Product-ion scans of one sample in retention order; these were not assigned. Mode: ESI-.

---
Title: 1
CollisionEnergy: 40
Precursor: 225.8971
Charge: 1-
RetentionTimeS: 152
masses: [198.0101, 136.9096, 53.0269]
heights: [1000, 384, 340]

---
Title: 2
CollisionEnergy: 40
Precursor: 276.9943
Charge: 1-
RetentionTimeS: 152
masses: [264.8998, 139.0011, 117.0190, 115.0036, 105.9498, 71.0132]
heights: [363, 943, 475, 1000, 444, 387]

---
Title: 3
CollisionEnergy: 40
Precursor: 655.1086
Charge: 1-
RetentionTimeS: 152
masses: [587.0867, 582.5367, 346.8503, 300.9808, 217.8708, 65.0688]
heights: [169, 185, 165, 255, 1000, 163]

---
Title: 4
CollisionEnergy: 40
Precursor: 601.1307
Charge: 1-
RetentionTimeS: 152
masses: [462.0575, 411.0245, 304.8340, 300.9888, 249.1806, 163.0042, 122.0338, 113.1086, 99.9177, 90.9867]
heights: [471, 557, 512, 1000, 552, 465, 453, 426, 452, 408]

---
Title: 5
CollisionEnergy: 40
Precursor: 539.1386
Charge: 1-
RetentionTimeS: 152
masses: [539.1429, 503.1659, 300.9781, 190.8848, 158.9107, 81.9133]
heights: [611, 538, 1000, 215, 197, 217]

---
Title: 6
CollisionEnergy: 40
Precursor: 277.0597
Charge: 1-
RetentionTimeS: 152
masses: [142.9931, 139.0018, 117.0198, 115.0034, 71.0128]
heights: [362, 790, 303, 1000, 333]

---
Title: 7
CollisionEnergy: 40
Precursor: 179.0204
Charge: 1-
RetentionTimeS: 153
masses: [179.0196, 164.0122, 161.0460, 150.9534, 136.0145, 134.9870, 122.9594, 92.9947, 91.0219, 90.9970, 89.0241, 87.0083, 71.0132, 59.0126]
heights: [148, 24, 33, 117, 64, 1000, 36, 60, 20, 377, 49, 45, 42, 78]

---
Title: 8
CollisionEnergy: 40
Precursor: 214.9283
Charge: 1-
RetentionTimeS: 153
masses: [214.9295, 211.9389, 170.9398, 170.9032, 169.0000, 168.9840, 158.9021, 150.9900, 147.0304, 142.9075, 135.0451, 132.9189, 126.9693, 126.9480, 126.9125, 92.1235, 71.0131]
heights: [173, 138, 352, 306, 242, 109, 135, 199, 123, 115, 160, 128, 107, 1000, 323, 109, 258]

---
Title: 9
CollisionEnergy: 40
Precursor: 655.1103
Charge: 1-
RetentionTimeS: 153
masses: [300.9877, 269.8147, 218.1827, 178.0296]
heights: [331, 147, 1000, 147]

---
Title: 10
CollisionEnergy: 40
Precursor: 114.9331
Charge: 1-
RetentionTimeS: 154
masses: [83.3337, 82.3278, 62.4010, 50.8164]
heights: [760, 810, 1000, 614]

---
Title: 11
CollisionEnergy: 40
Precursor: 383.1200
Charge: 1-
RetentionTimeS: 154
masses: [383.1205, 300.9864, 161.0446, 134.0472, 133.1222, 113.0238, 89.0234, 85.0289, 80.9860, 75.0080, 71.0132, 59.0129]
heights: [1000, 165, 119, 337, 90, 142, 90, 196, 88, 146, 137, 188]

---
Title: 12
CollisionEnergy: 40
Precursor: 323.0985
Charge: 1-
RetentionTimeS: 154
masses: [323.1026, 300.9750, 220.8862, 186.9309, 78.9585, 78.8898, 54.9530]
heights: [702, 571, 1000, 439, 811, 347, 338]

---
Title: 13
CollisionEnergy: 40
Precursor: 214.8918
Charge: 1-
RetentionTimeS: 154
masses: [170.9394, 170.9030, 169.0000, 150.9892, 147.0673, 147.0301, 142.9071, 135.0448, 126.9475, 126.9127, 117.0189, 79.9425, 71.0126, 54.0423]
heights: [274, 342, 147, 178, 112, 134, 139, 261, 1000, 411, 131, 113, 473, 94]

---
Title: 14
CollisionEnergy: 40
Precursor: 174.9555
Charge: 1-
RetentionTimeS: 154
masses: [174.9555, 146.9603, 118.9652, 117.0183, 115.0026]
heights: [159, 1000, 297, 47, 33]

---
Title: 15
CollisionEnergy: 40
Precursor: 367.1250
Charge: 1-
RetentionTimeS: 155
masses: [348.9059, 342.8468, 341.1341, 276.3009, 69.9514]
heights: [1000, 317, 321, 328, 321]

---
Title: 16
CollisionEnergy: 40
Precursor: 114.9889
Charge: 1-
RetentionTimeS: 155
masses: [103.5845, 90.7847, 62.3748]
heights: [899, 807, 1000]

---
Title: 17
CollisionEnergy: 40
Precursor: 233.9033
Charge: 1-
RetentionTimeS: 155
masses: [216.0040, 132.2656, 99.9256, 69.4999, 63.6259, 53.7365]
heights: [1000, 100, 130, 84, 99, 81]

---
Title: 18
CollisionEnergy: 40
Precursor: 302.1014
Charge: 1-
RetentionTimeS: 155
masses: [242.0831, 216.0095, 215.9626, 119.0892, 99.9254, 89.9611]
heights: [851, 1000, 920, 630, 791, 514]

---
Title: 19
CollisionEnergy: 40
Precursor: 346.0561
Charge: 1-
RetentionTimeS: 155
masses: [346.0563, 321.7495, 300.9854, 184.9873, 165.8176, 136.9864, 134.0473, 122.8881, 96.9691, 78.9578, 76.0979, 62.0779]
heights: [735, 126, 239, 122, 132, 163, 199, 109, 239, 1000, 117, 129]

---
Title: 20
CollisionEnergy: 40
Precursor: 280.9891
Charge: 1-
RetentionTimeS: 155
masses: [280.9928, 225.2490, 216.9227, 176.9794, 139.0012, 120.9807, 96.9598, 87.0081]
heights: [819, 508, 942, 1000, 682, 417, 495, 958]

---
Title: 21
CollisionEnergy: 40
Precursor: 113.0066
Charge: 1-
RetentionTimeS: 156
masses: [111.1424, 110.9620, 105.0016, 100.9441, 99.8537, 99.1279, 93.1012, 86.8657, 84.0589, 75.0998, 68.9950, 67.9081, 63.0063, 62.9837, 54.0615, 51.0132]
heights: [733, 860, 813, 822, 749, 896, 829, 1000, 797, 758, 788, 795, 753, 695, 892, 718]

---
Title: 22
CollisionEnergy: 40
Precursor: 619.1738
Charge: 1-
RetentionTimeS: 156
masses: [451.5360, 301.0156, 300.9734, 109.0291]
heights: [311, 896, 1000, 299]

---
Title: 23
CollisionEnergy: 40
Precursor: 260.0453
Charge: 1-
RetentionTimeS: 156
masses: [223.8390, 221.8421, 215.9753, 199.0083, 180.0657, 159.8945, 130.0871, 128.0352, 119.0506, 106.0434, 79.9568, 58.0045]
heights: [610, 1000, 114, 270, 555, 132, 118, 156, 348, 103, 247, 106]

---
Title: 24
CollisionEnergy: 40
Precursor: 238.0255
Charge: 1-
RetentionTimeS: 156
masses: [238.0290, 219.8466, 218.0248, 194.0845, 180.0683, 113.8578]
heights: [213, 190, 1000, 175, 391, 146]

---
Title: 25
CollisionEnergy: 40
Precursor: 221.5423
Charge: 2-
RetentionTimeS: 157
masses: [440.0286, 300.9936, 217.9936, 206.0229, 202.9158, 193.9295, 192.9284, 174.9193, 164.0330, 138.4692, 130.7944, 113.0022, 103.9197, 92.9953, 90.2076, 85.0286, 71.0131, 59.0129]
heights: [195, 211, 271, 281, 281, 232, 1000, 392, 178, 181, 181, 295, 240, 198, 195, 219, 194, 361]

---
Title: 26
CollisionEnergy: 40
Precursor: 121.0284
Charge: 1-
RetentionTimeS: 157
masses: [121.0285, 87.3711, 70.0406, 67.0432, 64.5426, 62.3502, 53.4560]
heights: [1000, 75, 63, 76, 69, 83, 78]

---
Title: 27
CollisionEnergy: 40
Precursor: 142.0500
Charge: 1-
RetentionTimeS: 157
masses: [110.0085, 94.4827, 79.0931, 64.0472, 58.4050, 52.4266]
heights: [811, 850, 1000, 790, 884, 925]

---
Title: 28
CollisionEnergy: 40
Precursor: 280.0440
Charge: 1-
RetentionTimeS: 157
masses: [243.8823, 162.8397, 158.9444, 142.0515, 127.8701, 115.0036, 107.9996, 100.0401, 71.0129, 68.9488]
heights: [398, 299, 374, 835, 307, 1000, 261, 541, 394, 255]

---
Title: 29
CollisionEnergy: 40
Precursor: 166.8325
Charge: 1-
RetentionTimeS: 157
masses: [166.8325, 152.0109, 139.0401, 138.9282, 136.8319, 124.0163, 123.0450, 123.0079, 110.9339, 108.0213, 98.9554]
heights: [1000, 690, 150, 957, 85, 172, 174, 176, 110, 146, 134]

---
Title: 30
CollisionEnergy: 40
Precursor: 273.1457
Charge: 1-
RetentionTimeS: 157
masses: [227.0685, 216.0632, 204.9727, 153.1875, 136.9848, 112.9561, 96.1309, 71.0130]
heights: [88, 725, 574, 67, 1000, 65, 81, 66]

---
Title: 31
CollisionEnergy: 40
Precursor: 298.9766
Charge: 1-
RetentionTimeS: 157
masses: [298.9800, 273.0015, 262.9469, 252.8988, 236.0902, 193.8186, 139.0011, 79.9570]
heights: [1000, 579, 401, 575, 432, 357, 856, 487]

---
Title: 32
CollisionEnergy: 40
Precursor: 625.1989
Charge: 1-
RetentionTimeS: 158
masses: [301.0084, 300.9760, 296.0108, 217.5393, 217.3683, 84.8021, 84.7355, 74.8162, 62.3770]
heights: [167, 211, 135, 165, 1000, 126, 141, 129, 202]

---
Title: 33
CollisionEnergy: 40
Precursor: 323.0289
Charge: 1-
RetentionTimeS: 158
masses: [323.0316, 300.9843, 199.8019, 133.8447, 96.9688, 78.9584, 59.0131, 56.0748]
heights: [900, 1000, 377, 470, 536, 928, 517, 401]

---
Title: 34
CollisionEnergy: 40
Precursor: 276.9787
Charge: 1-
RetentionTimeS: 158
masses: [186.9862, 139.0022, 117.0190, 115.0038]
heights: [298, 780, 357, 1000]

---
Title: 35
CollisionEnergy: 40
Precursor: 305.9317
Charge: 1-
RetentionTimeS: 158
masses: [300.9893, 242.1193, 143.0466, 128.0367, 98.0002, 74.0241, 56.0457]
heights: [1000, 149, 541, 172, 338, 155, 137]

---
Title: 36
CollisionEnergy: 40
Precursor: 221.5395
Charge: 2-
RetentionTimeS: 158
masses: [330.8761, 300.9862, 258.8513, 215.9041, 206.0245, 192.9284, 184.8785, 174.9201, 161.0470, 158.9229, 113.0019, 101.0246, 92.9956, 87.6210, 85.0291, 71.0131, 62.3928, 59.0130]
heights: [113, 267, 97, 1000, 122, 510, 110, 232, 145, 171, 153, 104, 148, 114, 189, 150, 99, 172]

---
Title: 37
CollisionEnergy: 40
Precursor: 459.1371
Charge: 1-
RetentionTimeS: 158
masses: [300.9934, 296.8709, 215.5874, 117.0197, 97.2044, 62.3973, 62.3943, 58.3503, 50.4905]
heights: [261, 88, 1000, 174, 83, 86, 79, 73, 86]

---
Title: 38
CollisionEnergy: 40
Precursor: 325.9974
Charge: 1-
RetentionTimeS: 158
masses: [300.9800, 217.6797, 189.9966, 148.5731, 118.5527, 108.6911, 78.2661, 64.4162, 58.4482, 54.8604]
heights: [395, 1000, 162, 186, 144, 154, 172, 182, 161, 159]

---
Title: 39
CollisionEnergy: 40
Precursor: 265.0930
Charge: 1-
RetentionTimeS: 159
masses: [265.0965, 196.9615, 196.9428, 152.8941, 139.0016, 111.0084, 91.0123, 89.0240, 85.0299, 59.0132]
heights: [1000, 399, 333, 483, 328, 326, 278, 598, 363, 811]

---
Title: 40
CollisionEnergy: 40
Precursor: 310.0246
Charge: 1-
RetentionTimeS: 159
masses: [300.9993, 298.0428, 264.0206, 260.0227, 257.9823, 215.8716, 215.8170, 204.1647, 190.0195]
heights: [554, 507, 1000, 664, 484, 867, 797, 495, 554]

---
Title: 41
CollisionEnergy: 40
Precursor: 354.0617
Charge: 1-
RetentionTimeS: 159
masses: [354.0668, 300.9897, 220.0814, 80.9642, 56.9484]
heights: [641, 285, 1000, 255, 168]

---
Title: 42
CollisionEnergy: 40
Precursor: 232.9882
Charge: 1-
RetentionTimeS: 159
masses: [232.9920, 214.9158, 188.9982, 188.9446, 164.9292, 145.0095, 136.9322, 96.9693]
heights: [926, 452, 1000, 459, 519, 856, 220, 294]

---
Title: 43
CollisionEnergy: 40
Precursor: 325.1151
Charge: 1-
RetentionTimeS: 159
masses: [325.1155, 301.0070, 300.9687, 202.8227, 199.0547, 181.0727, 99.0446, 59.0128]
heights: [1000, 729, 477, 348, 327, 550, 320, 344]

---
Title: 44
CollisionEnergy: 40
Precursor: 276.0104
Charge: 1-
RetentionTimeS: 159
masses: [248.0250, 232.0217, 230.8177, 230.0148, 196.0054, 186.0214, 181.8973, 164.0325, 160.8412, 66.9382]
heights: [758, 334, 222, 223, 238, 1000, 227, 281, 237, 208]

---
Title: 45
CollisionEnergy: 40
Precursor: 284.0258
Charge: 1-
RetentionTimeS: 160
masses: [256.0325, 221.5648, 221.5429, 216.3519, 203.6863, 142.9464, 124.5492, 96.1973, 84.1958]
heights: [671, 1000, 353, 566, 377, 481, 326, 354, 344]

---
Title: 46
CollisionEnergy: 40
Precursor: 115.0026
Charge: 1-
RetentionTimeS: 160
masses: [82.9634, 72.0552, 71.9136, 62.4367, 62.2758]
heights: [531, 510, 598, 1000, 549]

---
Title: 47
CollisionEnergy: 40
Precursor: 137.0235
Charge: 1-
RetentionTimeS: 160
masses: [73.5823, 69.8825, 64.3244, 62.3621, 59.7438, 58.5934, 57.7848, 50.2422]
heights: [973, 997, 899, 1000, 997, 917, 906, 897]

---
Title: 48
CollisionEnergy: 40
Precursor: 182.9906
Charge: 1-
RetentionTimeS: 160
masses: [182.9910, 168.0057, 139.0599, 139.0402, 139.0021, 138.9652, 138.9075, 137.0223, 136.9855, 124.0154, 116.9957, 115.0026, 94.9158, 71.0127]
heights: [26, 127, 47, 26, 20, 33, 40, 32, 24, 77, 24, 1000, 62, 354]

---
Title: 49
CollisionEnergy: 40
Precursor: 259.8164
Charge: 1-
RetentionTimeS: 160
masses: [223.8415, 221.8454, 216.9068, 215.0033, 199.0089, 180.0657, 163.0406, 159.8945, 130.0872, 119.0506, 88.0440, 79.9569]
heights: [263, 575, 203, 144, 320, 1000, 246, 167, 229, 568, 124, 163]

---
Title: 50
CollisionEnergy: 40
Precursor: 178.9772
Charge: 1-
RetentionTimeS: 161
masses: [178.9790, 164.0130, 161.0461, 150.9529, 136.0143, 134.9869, 122.9593, 92.9948, 91.0217, 90.9969, 89.0240, 87.0082, 71.0126, 59.0127]
heights: [334, 22, 34, 92, 95, 1000, 31, 63, 21, 409, 30, 38, 52, 76]

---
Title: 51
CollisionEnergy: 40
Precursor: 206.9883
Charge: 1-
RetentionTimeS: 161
masses: [206.9915, 162.9824, 162.9595, 162.9245, 161.0450, 139.0004, 118.9919, 92.9951, 75.0021, 73.0288]
heights: [202, 829, 22, 124, 151, 1000, 505, 32, 101, 47]

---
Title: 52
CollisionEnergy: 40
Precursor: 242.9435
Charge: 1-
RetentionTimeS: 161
masses: [218.2621, 218.2360, 174.9554, 146.9603, 118.9662, 87.0078]
heights: [94, 151, 1000, 733, 110, 74]

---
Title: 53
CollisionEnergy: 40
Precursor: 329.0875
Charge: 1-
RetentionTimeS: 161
masses: [300.9987, 170.9418, 167.0360, 123.0445, 93.8935, 63.9306]
heights: [1000, 181, 222, 144, 147, 137]

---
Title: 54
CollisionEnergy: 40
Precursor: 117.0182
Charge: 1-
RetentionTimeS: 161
masses: [83.4354, 76.7215, 62.3664]
heights: [859, 904, 1000]

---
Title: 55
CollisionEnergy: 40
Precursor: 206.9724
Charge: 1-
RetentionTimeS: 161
masses: [206.9746, 192.0445, 177.0201, 162.9825, 162.9598, 162.9244, 161.0450, 139.0004, 118.9921, 92.9953, 75.0020, 73.0289, 59.0130]
heights: [320, 24, 30, 892, 21, 117, 137, 1000, 537, 34, 119, 38, 25]

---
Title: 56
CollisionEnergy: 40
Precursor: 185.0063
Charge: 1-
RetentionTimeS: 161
masses: [185.0085, 159.0155, 156.9989, 156.9564, 156.8942, 141.0921, 140.9616, 140.9443, 140.9009, 131.0198, 117.0183, 116.9288, 99.0088, 73.0284, 57.9749]
heights: [25, 36, 131, 33, 81, 21, 45, 26, 66, 34, 1000, 52, 47, 275, 52]

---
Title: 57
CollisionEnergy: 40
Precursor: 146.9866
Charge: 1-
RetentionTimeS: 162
masses: [125.5504, 101.0505, 90.2523, 71.5131, 62.4667, 62.4634]
heights: [466, 487, 562, 515, 639, 1000]

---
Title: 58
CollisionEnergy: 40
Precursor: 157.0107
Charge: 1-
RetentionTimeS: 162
masses: [157.0143, 131.0198, 128.9003, 127.0036, 114.0301, 114.0229, 113.0230, 99.0087, 98.9554, 97.0034, 96.9600, 93.0150, 89.0232, 88.9875, 87.0083, 85.0288, 71.0129, 51.0470]
heights: [122, 35, 50, 55, 159, 38, 28, 39, 30, 163, 113, 40, 1000, 27, 28, 39, 30, 29]

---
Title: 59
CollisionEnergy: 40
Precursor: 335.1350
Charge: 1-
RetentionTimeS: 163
masses: [335.1349, 300.9961, 273.2812, 198.9381, 142.9464, 99.0009, 59.0129]
heights: [1000, 569, 194, 402, 147, 160, 294]

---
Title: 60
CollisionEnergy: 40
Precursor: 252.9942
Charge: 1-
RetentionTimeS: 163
masses: [184.9948, 139.0010, 115.0031, 96.9596, 87.9925]
heights: [1000, 599, 856, 571, 425]

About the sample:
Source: Triticum aestivum
Acquired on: Thermo Q Exactive HF-X Orbitrap
Sample: strain: Zhengmai 7698; material: grain; method: negative polarity, C18; extract: 80% methanol; cultivar: ZM7698; sample source: wheat grains
Project: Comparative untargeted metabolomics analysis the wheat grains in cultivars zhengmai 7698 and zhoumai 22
